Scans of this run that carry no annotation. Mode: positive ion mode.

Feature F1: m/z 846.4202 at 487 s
(119.083 1.000)|(120.086 0.120)|(129.052 0.055)|(135.077 0.462)|(136.082 0.102)|(147.063 0.135)|(241.095 0.034)|(281.130 0.352)|(282.136 0.062)|(294.170 0.035)|(295.112 0.029)|(296.120 0.030)|(299.237 0.042)|(300.109 0.040)|(333.219 0.029)|(397.195 0.040)|(415.200 0.781)|(416.203 0.198)|(416.265 0.047)|(417.200 0.092)|(432.227 0.042)|(433.246 0.117)|(434.174 0.035)|(434.245 0.065)|(435.261 0.167)|(436.056 0.029)|(436.273 0.040)|(437.183 0.984)|(437.268 0.044)|(438.184 0.056)|(439.215 0.035)|(453.149 0.030)|(457.301 0.056)|(463.145 0.034)|(555.847 0.032)|(640.345 0.031).

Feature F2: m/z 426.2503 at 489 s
(98.983 0.052)|(109.097 0.056)|(113.065 0.072)|(136.118 0.060)|(136.924 0.058)|(146.103 0.059)|(147.114 0.090)|(149.088 0.095)|(155.006 0.087)|(173.126 0.056)|(175.144 0.066)|(180.110 0.071)|(198.046 0.057)|(201.161 0.077)|(211.200 0.188)|(213.164 0.054)|(216.069 0.058)|(220.065 0.057)|(229.223 0.053)|(239.105 0.054)|(245.074 0.057)|(247.147 0.063)|(248.145 0.068)|(254.241 0.163)|(257.172 0.053)|(262.001 0.055)|(271.171 0.053)|(283.278 0.064)|(285.236 1.000)|(286.239 0.254)|(304.122 0.053)|(337.149 0.059)|(339.205 0.054)|(365.157 0.060)|(369.195 0.077)|(411.144 0.053).

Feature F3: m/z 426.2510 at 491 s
(70.933 0.119)|(95.084 0.121)|(111.071 0.119)|(120.084 0.133)|(126.050 0.116)|(147.116 0.161)|(148.111 0.126)|(155.005 0.197)|(156.089 0.116)|(159.112 0.135)|(161.126 0.114)|(166.086 0.131)|(207.108 0.135)|(211.199 0.171)|(229.088 0.114)|(229.205 0.157)|(254.240 0.480)|(257.245 0.117)|(267.158 0.112)|(271.123 0.114)|(275.148 0.126)|(281.888 0.130)|(285.234 1.000)|(285.282 0.119)|(286.238 0.523)|(287.241 0.119)|(290.164 0.140)|(321.172 0.121)|(329.286 0.116)|(347.149 0.157)|(351.231 0.128)|(357.221 0.171)|(359.249 0.181)|(366.205 0.114)|(369.195 0.161)|(407.214 0.133).

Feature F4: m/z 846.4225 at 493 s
(107.012 0.036)|(107.085 0.044)|(119.083 0.689)|(120.088 0.110)|(129.059 0.050)|(135.078 0.283)|(138.081 0.041)|(159.106 0.036)|(197.161 0.048)|(200.110 0.044)|(205.090 0.049)|(281.128 0.165)|(282.132 0.094)|(295.775 0.046)|(415.201 0.424)|(416.204 0.164)|(417.206 0.057)|(422.225 0.038)|(433.168 0.051)|(433.248 0.180)|(434.253 0.079)|(435.259 0.109)|(436.261 0.058)|(437.181 1.000)|(437.267 0.075)|(438.183 0.058)|(440.734 0.038)|(453.161 0.052)|(455.300 0.044)|(461.290 0.036)|(461.769 0.040)|(462.204 0.036)|(522.240 0.044)|(606.304 0.039)|(633.748 0.038)|(755.402 0.040).

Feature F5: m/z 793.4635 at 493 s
(133.082 0.027)|(159.081 0.027)|(194.122 0.027)|(197.119 0.030)|(255.158 0.032)|(317.693 0.032)|(334.116 0.029)|(337.240 0.027)|(342.274 0.027)|(357.131 0.028)|(364.038 0.029)|(365.220 0.028)|(373.028 0.029)|(377.255 0.060)|(379.273 0.338)|(380.230 0.031)|(380.277 0.120)|(384.112 0.027)|(392.222 0.029)|(410.735 0.028)|(416.210 0.041)|(418.728 0.033)|(437.181 1.000)|(437.418 0.029)|(437.693 0.039)|(438.185 0.359)|(438.253 0.028)|(439.187 0.071)|(476.128 0.028)|(481.225 0.027)|(551.313 0.030)|(561.942 0.032)|(566.224 0.027)|(578.297 0.032)|(606.862 0.029)|(680.874 0.029).

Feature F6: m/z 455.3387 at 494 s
(95.083 0.279)|(105.069 0.234)|(107.084 0.529)|(109.096 0.330)|(119.082 0.262)|(121.102 0.497)|(123.115 0.461)|(133.100 0.464)|(135.114 0.478)|(136.118 0.248)|(145.097 0.661)|(147.112 0.276)|(149.091 0.330)|(149.129 0.485)|(157.095 0.349)|(159.111 0.592)|(163.143 0.419)|(173.126 0.520)|(175.143 0.492)|(177.161 0.293)|(185.127 0.272)|(187.143 0.543)|(189.161 1.000)|(189.184 0.239)|(191.175 0.766)|(199.143 0.260)|(201.158 0.885)|(203.174 0.328)|(205.153 0.297)|(205.190 0.265)|(217.156 0.283)|(219.167 0.443)|(237.143 0.262)|(247.164 0.391)|(409.325 0.372)|(413.259 0.759).

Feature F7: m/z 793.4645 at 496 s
(155.064 0.025)|(158.090 0.024)|(203.167 0.023)|(217.068 0.023)|(235.135 0.024)|(307.220 0.035)|(315.220 0.023)|(349.694 0.023)|(355.254 0.046)|(357.156 0.032)|(375.243 0.034)|(377.256 0.030)|(379.272 0.165)|(380.267 0.031)|(381.273 0.028)|(391.258 0.023)|(419.248 0.029)|(421.212 0.027)|(436.528 0.024)|(437.180 1.000)|(438.184 0.286)|(438.878 0.026)|(439.193 0.060)|(440.182 0.030)|(446.767 0.024)|(461.768 0.023)|(480.879 0.025)|(485.029 0.025)|(502.286 0.029)|(523.307 0.028)|(547.308 0.026)|(547.824 0.025)|(572.322 0.029)|(573.083 0.026)|(632.656 0.032)|(660.044 0.026).

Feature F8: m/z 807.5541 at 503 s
(357.268 0.093)|(415.272 1.000)|(416.275 0.260)|(417.278 0.031)|(433.281 0.113)|(434.283 0.043)|(437.182 0.027).

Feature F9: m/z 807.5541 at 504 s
(357.270 0.050)|(358.274 0.022)|(413.257 0.094)|(414.258 0.027)|(415.272 1.000)|(416.275 0.309)|(417.277 0.035)|(433.280 0.146)|(434.281 0.031)|(437.184 0.026).

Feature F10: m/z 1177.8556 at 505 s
(195.134 0.039)|(229.187 0.026)|(243.205 0.028)|(275.189 0.028)|(339.259 0.052)|(340.262 0.020)|(357.269 1.000)|(358.273 0.296)|(359.273 0.048)|(375.280 0.165)|(376.282 0.055)|(393.290 0.041)|(767.556 0.027)|(785.572 0.105)|(786.578 0.042)|(787.568 0.032).

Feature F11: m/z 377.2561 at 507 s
(93.068 0.193)|(95.085 0.257)|(105.069 0.289)|(107.085 0.284)|(109.099 0.156)|(119.085 0.268)|(121.098 0.270)|(133.098 0.456)|(135.115 0.441)|(145.101 0.292)|(146.102 0.197)|(147.113 0.423)|(149.130 0.264)|(159.112 0.232)|(160.114 0.158)|(161.130 0.429)|(163.105 0.137)|(163.147 0.259)|(175.143 0.423)|(195.135 0.201)|(201.157 0.312)|(211.148 0.164)|(215.175 0.365)|(229.190 0.290)|(243.206 0.158)|(249.177 0.164)|(261.180 0.227)|(263.192 0.162)|(275.192 0.160)|(301.212 0.155)|(321.245 0.178)|(339.255 0.146)|(340.263 0.168)|(357.269 1.000)|(358.276 0.292)|(377.256 0.410).

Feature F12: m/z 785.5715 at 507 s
(121.097 0.024)|(147.117 0.022)|(149.129 0.029)|(163.145 0.026)|(175.142 0.037)|(181.117 0.024)|(195.134 0.042)|(215.177 0.028)|(229.191 0.030)|(235.164 0.041)|(243.204 0.032)|(247.165 0.022)|(261.180 0.028)|(321.247 0.038)|(337.244 0.061)|(338.248 0.028)|(339.258 0.102)|(355.252 0.103)|(356.257 0.068)|(357.270 1.000)|(358.273 0.308)|(359.277 0.045)|(373.266 0.082)|(374.272 0.025)|(375.279 0.046)|(376.283 0.021)|(395.149 0.022)|(435.267 0.026)|(437.180 0.057).

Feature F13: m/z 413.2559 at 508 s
(91.053 0.036)|(105.070 0.023)|(107.083 0.200)|(119.084 1.000)|(120.087 0.107)|(133.062 0.060)|(135.078 0.199)|(136.077 0.047)|(145.098 0.027)|(147.061 0.020)|(147.109 0.023)|(157.095 0.021)|(161.127 0.022)|(169.099 0.028)|(185.126 0.021)|(261.176 0.021)|(355.254 0.020)|(357.272 0.053)|(413.255 0.264).

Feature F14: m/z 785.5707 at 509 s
(95.084 0.020)|(107.083 0.033)|(167.101 0.042)|(177.161 0.020)|(189.163 0.028)|(195.134 0.054)|(201.160 0.022)|(207.131 0.025)|(209.148 0.023)|(215.174 0.053)|(221.151 0.032)|(243.204 0.057)|(247.164 0.032)|(263.197 0.020)|(275.187 0.033)|(321.251 0.043)|(337.245 0.030)|(339.259 0.102)|(340.265 0.036)|(355.252 0.044)|(356.249 0.034)|(357.270 1.000)|(358.273 0.330)|(359.274 0.039)|(373.261 0.063)|(375.278 0.057)|(415.201 0.031)|(437.184 0.050)|(439.193 0.021).

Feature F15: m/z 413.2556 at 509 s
(91.056 0.020)|(103.052 0.034)|(104.060 0.034)|(105.068 0.034)|(107.083 0.136)|(117.068 0.033)|(119.083 1.000)|(120.087 0.070)|(123.086 0.021)|(133.063 0.048)|(135.077 0.162)|(135.110 0.025)|(136.081 0.027)|(155.007 0.021)|(275.197 0.025)|(357.271 0.032)|(413.254 0.127).

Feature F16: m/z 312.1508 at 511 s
(103.053 0.149)|(105.033 0.064)|(112.076 0.068)|(113.075 0.068)|(116.989 0.065)|(119.094 0.079)|(121.102 0.090)|(131.046 0.177)|(136.007 0.067)|(141.067 0.642)|(141.126 0.079)|(142.070 0.118)|(152.109 0.086)|(158.828 0.070)|(161.053 0.086)|(164.102 0.088)|(169.060 1.000)|(170.066 0.080)|(171.096 0.081)|(174.986 0.110)|(177.120 0.072)|(190.824 0.073)|(197.053 0.312)|(197.088 0.068)|(198.054 0.069)|(199.069 0.241)|(201.048 0.081)|(201.892 0.065)|(210.093 0.088)|(216.111 0.072)|(227.063 0.495)|(228.069 0.068)|(251.103 0.075)|(254.117 0.100)|(255.128 0.066)|(265.132 0.092).

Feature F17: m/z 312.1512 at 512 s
(103.053 0.128)|(104.056 0.051)|(109.099 0.052)|(112.074 0.087)|(115.052 0.063)|(122.094 0.055)|(124.005 0.051)|(126.010 0.051)|(127.987 0.054)|(131.043 0.078)|(132.047 0.110)|(135.079 0.059)|(138.086 0.070)|(141.067 0.749)|(142.070 0.134)|(143.884 0.051)|(147.112 0.063)|(154.990 0.052)|(159.036 0.055)|(161.059 0.055)|(169.060 1.000)|(170.063 0.170)|(176.074 0.051)|(184.985 0.051)|(185.055 0.054)|(186.006 0.079)|(197.055 0.220)|(199.068 0.210)|(200.076 0.111)|(205.176 0.051)|(227.066 0.370)|(228.066 0.066)|(247.113 0.114)|(247.150 0.055)|(265.123 0.079)|(312.147 0.076).

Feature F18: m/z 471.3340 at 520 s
(107.084 0.267)|(109.101 0.313)|(113.057 0.274)|(119.082 0.288)|(133.100 0.241)|(137.045 0.371)|(145.097 0.262)|(147.113 0.320)|(149.128 0.311)|(159.112 0.589)|(161.125 0.281)|(163.114 0.218)|(175.143 0.285)|(177.159 0.269)|(179.104 0.190)|(180.066 0.267)|(185.128 0.244)|(187.143 0.202)|(189.158 0.237)|(201.159 0.336)|(202.159 0.197)|(203.175 0.260)|(211.100 0.188)|(215.175 0.237)|(217.152 0.186)|(255.206 0.536)|(256.210 0.202)|(261.178 0.276)|(336.150 0.244)|(340.277 0.197)|(365.270 0.285)|(381.300 0.297)|(412.315 1.000)|(413.254 0.193)|(449.204 0.193)|(469.179 0.200).

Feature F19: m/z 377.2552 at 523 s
(95.084 0.292)|(107.085 0.390)|(109.101 0.258)|(121.099 0.538)|(123.112 0.287)|(133.097 0.330)|(135.113 0.345)|(136.116 0.226)|(146.102 0.242)|(147.115 0.453)|(149.128 0.294)|(159.110 0.253)|(161.130 0.569)|(175.145 0.545)|(176.147 0.233)|(177.120 0.287)|(181.114 0.399)|(185.128 0.397)|(189.162 0.260)|(201.164 0.347)|(209.149 0.251)|(211.146 0.260)|(215.174 0.462)|(219.167 0.244)|(230.190 0.267)|(235.161 0.251)|(243.201 0.267)|(247.167 0.383)|(275.189 0.305)|(301.210 0.244)|(315.227 0.231)|(321.258 0.247)|(339.264 0.238)|(357.270 1.000)|(375.245 0.321)|(377.260 0.592).

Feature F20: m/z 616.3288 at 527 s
(136.114 0.155)|(164.150 0.157)|(173.021 0.153)|(175.088 0.146)|(178.020 0.164)|(180.100 0.185)|(182.095 0.139)|(186.081 0.137)|(195.134 0.141)|(202.075 0.139)|(203.063 0.171)|(207.003 0.231)|(221.172 0.153)|(225.010 0.252)|(231.080 0.137)|(232.027 0.141)|(239.229 0.148)|(247.156 0.137)|(260.108 0.167)|(286.057 1.000)|(291.679 0.139)|(293.199 0.139)|(299.168 0.141)|(308.125 0.174)|(317.051 0.208)|(321.284 0.139)|(329.979 0.185)|(342.296 0.144)|(388.140 0.151)|(409.927 0.199)|(413.230 0.146)|(431.691 0.164)|(475.245 0.153)|(511.332 0.144)|(513.311 0.231)|(536.679 0.151).

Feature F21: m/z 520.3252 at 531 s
(104.105 0.171)|(105.066 0.026)|(105.109 0.043)|(124.998 0.085)|(133.097 0.026)|(136.079 0.026)|(146.081 0.031)|(163.011 0.047)|(166.062 0.045)|(184.068 1.000)|(185.069 0.101)|(186.067 0.028)|(189.159 0.033)|(199.145 0.039)|(204.078 0.030)|(229.117 0.026)|(240.801 0.025)|(243.201 0.029)|(257.146 0.030)|(269.068 0.030)|(271.018 0.026)|(318.157 0.025)|(339.206 0.034)|(354.322 0.026)|(356.439 0.030)|(378.290 0.026)|(380.078 0.026)|(434.148 0.026)|(442.270 0.026)|(458.349 0.026)|(470.355 0.025)|(502.319 0.039)|(503.320 0.057)|(517.330 0.054)|(518.345 0.030)|(520.330 0.148).

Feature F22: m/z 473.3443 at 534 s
(105.068 0.275)|(121.099 0.342)|(137.093 0.277)|(159.113 0.214)|(161.128 0.202)|(163.141 0.190)|(165.088 0.316)|(171.896 0.178)|(174.133 0.284)|(175.141 0.475)|(178.158 0.181)|(187.141 0.296)|(188.145 0.250)|(189.159 0.294)|(191.174 1.000)|(192.177 0.292)|(201.160 0.250)|(203.180 0.390)|(205.110 0.190)|(205.151 0.419)|(217.188 0.260)|(219.170 0.665)|(221.146 0.231)|(247.164 0.277)|(247.193 0.202)|(287.112 0.212)|(299.265 0.248)|(313.264 0.210)|(317.059 0.186)|(322.169 0.202)|(337.250 0.255)|(354.169 0.193)|(409.334 0.496)|(410.349 0.193)|(437.346 0.178)|(456.336 0.205).

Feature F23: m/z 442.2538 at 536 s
(57.979 0.032)|(98.982 0.322)|(112.084 0.034)|(113.096 0.036)|(135.114 0.037)|(147.112 0.044)|(149.125 0.058)|(151.079 0.031)|(155.007 1.000)|(156.011 0.058)|(157.012 0.054)|(159.084 0.030)|(160.118 0.036)|(165.086 0.032)|(171.111 0.032)|(173.014 0.115)|(185.096 0.031)|(189.163 0.031)|(191.107 0.032)|(191.176 0.035)|(198.086 0.034)|(201.158 0.042)|(207.128 0.033)|(215.180 0.039)|(229.040 0.038)|(230.054 0.031)|(261.038 0.031)|(268.261 0.034)|(269.246 0.043)|(286.082 0.035)|(299.249 0.090)|(311.186 0.036)|(341.245 0.038)|(425.335 0.043)|(440.259 0.045)|(442.250 0.033).

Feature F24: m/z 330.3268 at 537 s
(95.081 0.083)|(97.100 0.078)|(102.098 0.092)|(102.968 0.096)|(106.085 0.081)|(107.085 0.074)|(109.099 0.092)|(121.101 0.094)|(123.117 0.086)|(135.117 0.082)|(137.051 0.096)|(140.992 0.108)|(149.134 0.089)|(152.119 0.089)|(161.057 0.157)|(174.143 0.086)|(174.962 0.082)|(185.015 0.088)|(186.082 0.094)|(189.090 0.074)|(191.099 0.075)|(195.095 0.093)|(201.838 0.079)|(203.176 0.079)|(204.985 0.094)|(228.114 0.089)|(236.992 0.077)|(241.088 0.077)|(257.019 0.115)|(261.114 0.099)|(285.074 0.075)|(286.309 0.083)|(312.319 0.135)|(321.089 0.089)|(321.174 0.090)|(330.325 1.000).

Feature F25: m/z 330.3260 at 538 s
(97.888 0.106)|(97.989 0.114)|(102.089 0.168)|(103.051 0.253)|(104.051 0.125)|(105.067 0.249)|(107.084 0.196)|(115.051 0.103)|(123.075 0.101)|(131.044 0.335)|(132.051 0.201)|(133.116 0.141)|(134.083 0.103)|(135.121 0.108)|(143.076 0.114)|(151.972 0.123)|(158.102 0.103)|(161.056 0.112)|(162.053 0.114)|(169.081 0.134)|(171.095 0.117)|(187.140 0.103)|(188.090 0.114)|(194.149 0.097)|(196.976 0.119)|(215.099 0.106)|(234.090 0.123)|(254.187 0.104)|(257.005 0.103)|(272.857 0.112)|(283.919 0.178)|(292.299 0.141)|(295.200 0.117)|(312.321 0.156)|(315.139 0.114)|(330.329 1.000).

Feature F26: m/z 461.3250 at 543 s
(94.972 0.126)|(98.065 0.122)|(114.087 0.124)|(133.098 0.215)|(141.061 0.536)|(149.095 0.424)|(149.141 0.158)|(152.887 0.121)|(154.012 0.121)|(155.013 0.160)|(161.123 0.136)|(162.017 0.136)|(165.086 0.539)|(173.122 0.165)|(175.104 0.124)|(176.988 0.223)|(177.158 0.128)|(187.137 0.197)|(191.125 0.122)|(193.151 0.140)|(194.992 0.239)|(213.033 0.122)|(241.150 0.140)|(245.182 0.176)|(251.018 0.317)|(286.170 0.131)|(293.215 0.183)|(312.684 0.147)|(332.068 0.129)|(355.084 0.122)|(365.141 0.131)|(365.312 0.179)|(385.284 0.145)|(410.208 0.142)|(459.321 0.151)|(461.325 1.000).

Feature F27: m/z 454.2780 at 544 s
(95.085 0.067)|(98.984 0.033)|(105.071 0.033)|(109.097 0.041)|(113.094 0.027)|(119.082 0.056)|(121.104 0.026)|(123.111 0.026)|(124.014 0.042)|(131.081 0.041)|(133.092 0.034)|(137.049 0.026)|(147.114 0.043)|(149.133 0.056)|(155.007 0.097)|(157.093 0.044)|(161.126 0.029)|(173.018 0.031)|(187.144 0.095)|(189.162 0.102)|(191.171 0.037)|(201.159 0.036)|(203.171 0.108)|(207.169 0.039)|(213.155 0.035)|(216.056 0.042)|(239.229 0.034)|(240.229 0.029)|(257.240 0.043)|(282.272 0.193)|(283.271 0.051)|(285.232 0.030)|(310.838 0.026)|(313.263 1.000)|(314.267 0.242)|(439.318 0.027).

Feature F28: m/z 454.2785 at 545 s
(95.086 0.023)|(96.091 0.025)|(98.980 0.028)|(107.083 0.033)|(119.082 0.048)|(133.101 0.040)|(142.022 0.023)|(155.005 0.080)|(165.083 0.034)|(173.017 0.046)|(173.130 0.030)|(175.107 0.027)|(181.113 0.022)|(185.125 0.024)|(189.159 0.022)|(191.173 0.039)|(198.041 0.041)|(201.153 0.038)|(203.171 0.055)|(204.172 0.021)|(207.164 0.024)|(216.057 0.025)|(239.229 0.027)|(240.233 0.036)|(257.240 0.020)|(282.271 0.242)|(283.274 0.047)|(285.229 0.020)|(313.264 1.000)|(314.267 0.206)|(315.269 0.042)|(393.231 0.030)|(435.313 0.020).

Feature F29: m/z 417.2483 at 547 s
(105.069 0.203)|(109.100 0.145)|(119.084 0.556)|(120.085 0.213)|(133.064 0.303)|(135.076 0.151)|(141.008 0.123)|(146.046 0.123)|(154.162 0.127)|(155.074 0.141)|(160.085 0.149)|(161.080 0.135)|(163.143 0.123)|(171.081 0.123)|(171.133 0.149)|(175.114 0.182)|(176.165 0.131)|(193.922 0.123)|(199.144 0.182)|(202.154 0.157)|(228.086 0.133)|(254.205 0.127)|(267.160 0.141)|(287.235 0.137)|(295.178 0.135)|(315.221 0.172)|(325.239 0.133)|(325.293 0.174)|(326.172 0.131)|(336.377 0.125)|(339.110 0.127)|(349.221 0.139)|(357.233 0.147)|(378.037 0.127)|(398.302 0.151)|(417.245 1.000).

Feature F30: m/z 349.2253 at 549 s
(98.978 0.053)|(105.069 0.107)|(110.012 0.062)|(116.045 0.083)|(119.085 0.096)|(133.095 0.058)|(135.079 0.075)|(140.030 0.089)|(145.011 0.063)|(145.097 0.063)|(148.071 0.057)|(151.074 0.063)|(165.144 0.073)|(168.092 0.064)|(171.105 0.055)|(175.064 0.069)|(176.974 0.056)|(181.109 0.057)|(187.151 0.056)|(189.037 0.065)|(191.095 0.080)|(228.975 0.063)|(229.180 0.059)|(236.165 0.060)|(242.122 0.057)|(248.097 0.057)|(248.182 0.058)|(264.031 0.054)|(273.264 0.065)|(281.123 0.088)|(283.250 0.055)|(287.228 0.061)|(324.290 0.066)|(325.193 0.080)|(347.227 0.060)|(349.224 1.000).

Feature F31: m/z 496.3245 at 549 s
(104.105 0.200)|(124.995 0.075)|(165.089 0.037)|(166.058 0.025)|(184.068 1.000)|(185.071 0.070)|(186.070 0.031)|(258.100 0.036)|(313.262 0.061)|(333.224 0.023)|(419.239 0.021)|(478.318 0.057)|(479.313 0.023)|(496.327 0.171).

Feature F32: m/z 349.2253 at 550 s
(93.066 0.115)|(105.075 0.096)|(111.113 0.070)|(124.111 0.071)|(129.069 0.080)|(133.059 0.076)|(145.013 0.076)|(151.152 0.071)|(165.083 0.102)|(167.071 0.080)|(181.080 0.090)|(189.122 0.077)|(189.167 0.089)|(191.132 0.082)|(192.105 0.070)|(195.000 0.070)|(198.987 0.067)|(199.074 0.086)|(203.170 0.087)|(204.148 0.071)|(209.120 0.078)|(216.134 0.073)|(217.844 0.067)|(220.082 0.067)|(222.048 0.067)|(223.154 0.075)|(238.060 0.070)|(247.082 0.071)|(249.034 0.073)|(259.096 0.068)|(283.153 0.078)|(284.094 0.067)|(305.171 0.068)|(329.108 0.081)|(347.311 0.094)|(349.222 1.000).

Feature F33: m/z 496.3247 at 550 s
(104.105 0.190)|(105.108 0.024)|(124.997 0.067)|(165.086 0.028)|(184.068 1.000)|(185.071 0.066)|(186.074 0.020)|(258.103 0.035)|(313.265 0.091)|(478.315 0.040)|(496.324 0.183).

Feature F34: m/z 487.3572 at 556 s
(101.054 0.116)|(131.079 0.113)|(133.099 0.118)|(155.008 0.118)|(159.113 0.146)|(161.090 0.113)|(175.144 0.116)|(177.087 0.118)|(182.124 0.131)|(194.939 0.131)|(194.994 0.129)|(196.948 0.118)|(205.101 0.129)|(208.095 0.115)|(217.105 0.120)|(231.016 0.124)|(231.104 0.133)|(233.129 0.122)|(259.157 0.113)|(262.038 0.122)|(282.067 0.115)|(293.157 0.127)|(295.183 0.142)|(305.165 0.115)|(309.241 0.116)|(313.272 0.215)|(315.293 0.115)|(321.247 0.115)|(337.187 0.113)|(345.168 0.120)|(347.711 0.124)|(359.669 0.160)|(366.147 0.125)|(392.165 0.116)|(397.196 0.142)|(487.364 1.000).

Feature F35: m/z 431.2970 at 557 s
(97.069 0.143)|(106.048 0.306)|(107.082 0.134)|(116.029 0.170)|(119.083 0.182)|(121.099 0.201)|(125.092 0.145)|(133.061 0.139)|(133.096 0.232)|(135.113 0.155)|(145.056 1.000)|(146.058 0.169)|(147.115 0.188)|(149.091 0.695)|(149.129 0.191)|(151.093 0.153)|(153.124 0.184)|(161.125 0.205)|(163.066 0.317)|(163.111 0.155)|(165.123 0.229)|(189.123 0.313)|(195.132 0.205)|(203.138 0.301)|(232.150 0.169)|(251.230 0.225)|(252.114 0.145)|(254.132 0.138)|(255.201 0.182)|(271.194 0.198)|(280.253 0.560)|(298.268 0.189)|(326.259 0.176)|(351.174 0.201)|(355.201 0.145)|(413.286 0.244).

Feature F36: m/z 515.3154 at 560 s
(104.100 0.067)|(108.081 0.077)|(110.060 0.075)|(130.870 0.073)|(135.111 0.068)|(137.041 0.159)|(139.039 0.067)|(146.089 0.073)|(172.107 0.108)|(205.078 0.070)|(229.189 0.094)|(239.141 0.068)|(247.062 0.104)|(259.039 0.078)|(271.977 0.070)|(280.014 0.078)|(299.126 0.091)|(303.151 0.070)|(304.215 0.069)|(305.134 0.079)|(307.089 0.071)|(314.144 0.076)|(318.091 0.073)|(326.208 0.069)|(375.006 0.080)|(389.254 0.075)|(413.297 0.071)|(433.074 0.085)|(481.312 0.088)|(495.286 0.075)|(497.315 0.220)|(498.322 0.136)|(510.252 0.075)|(513.289 0.068)|(513.346 0.144)|(515.314 1.000).

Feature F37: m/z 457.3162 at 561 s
(84.873 0.136)|(98.982 0.510)|(128.052 0.149)|(130.069 0.149)|(133.102 0.195)|(134.103 0.156)|(135.114 0.168)|(147.069 0.120)|(147.110 0.232)|(148.098 0.135)|(149.096 0.165)|(155.006 1.000)|(155.042 0.142)|(156.006 0.143)|(157.098 0.188)|(159.113 0.145)|(161.126 0.189)|(163.143 0.203)|(165.082 0.274)|(189.158 0.357)|(190.168 0.179)|(199.134 0.179)|(201.153 0.246)|(203.174 0.195)|(215.191 0.122)|(220.882 0.120)|(227.175 0.145)|(247.159 0.136)|(283.229 0.202)|(285.226 0.251)|(286.227 0.127)|(313.258 0.258)|(314.270 0.168)|(328.102 0.136)|(378.281 0.135)|(455.293 0.260).

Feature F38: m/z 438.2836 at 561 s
(95.084 0.084)|(98.981 0.099)|(105.077 0.069)|(109.100 0.108)|(119.083 0.077)|(121.097 0.084)|(123.116 0.096)|(133.098 0.136)|(140.063 0.143)|(145.100 0.100)|(147.112 0.112)|(149.128 0.085)|(151.071 0.164)|(155.006 0.179)|(157.095 0.094)|(159.112 0.088)|(161.127 0.087)|(162.133 0.074)|(163.144 0.076)|(165.086 0.125)|(185.130 0.091)|(191.171 0.099)|(201.154 0.086)|(203.178 0.181)|(205.189 0.097)|(208.210 0.073)|(253.189 0.080)|(261.174 0.084)|(266.275 1.000)|(269.222 0.091)|(284.286 0.337)|(285.285 0.125)|(321.247 0.079)|(364.251 0.123)|(391.317 0.147)|(438.284 0.274).

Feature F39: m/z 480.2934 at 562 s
(79.999 0.096)|(89.959 0.099)|(91.031 0.093)|(95.086 0.094)|(98.981 0.182)|(100.117 0.092)|(104.105 0.339)|(119.081 0.097)|(124.995 0.176)|(147.113 0.116)|(155.006 0.092)|(161.138 0.108)|(163.104 0.116)|(165.085 1.000)|(166.088 0.179)|(184.068 0.171)|(184.784 0.091)|(191.099 0.189)|(194.997 0.101)|(205.116 0.218)|(240.985 0.093)|(246.141 0.091)|(251.024 0.093)|(308.285 0.240)|(309.290 0.107)|(309.669 0.092)|(339.281 0.607)|(340.281 0.212)|(345.165 0.091)|(417.322 0.144)|(422.137 0.092)|(433.207 0.092)|(442.277 0.093)|(454.305 0.105)|(473.215 0.114)|(480.300 0.125).

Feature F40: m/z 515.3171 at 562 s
(102.067 0.258)|(110.070 0.258)|(119.046 0.265)|(119.085 0.284)|(123.112 0.254)|(137.043 0.403)|(151.149 0.299)|(161.092 0.272)|(165.159 0.246)|(168.030 0.258)|(170.072 0.258)|(187.864 0.258)|(189.162 0.250)|(213.018 0.302)|(228.975 0.258)|(229.120 0.246)|(231.122 0.250)|(234.869 0.258)|(239.088 0.269)|(239.131 0.354)|(247.065 0.258)|(259.023 0.291)|(293.195 0.485)|(302.110 0.254)|(309.119 0.332)|(323.170 0.258)|(342.681 0.254)|(390.679 0.291)|(475.189 0.276)|(495.312 0.325)|(496.866 0.261)|(497.306 0.328)|(498.312 0.407)|(513.291 0.358)|(513.335 0.284)|(515.320 1.000).

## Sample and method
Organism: Homo sapiens
MS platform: maXis
Study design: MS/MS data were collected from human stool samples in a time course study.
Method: maXis instrument, MS/MS
Material: stool
Title: Human Stool Study from Human Stool
MassIVE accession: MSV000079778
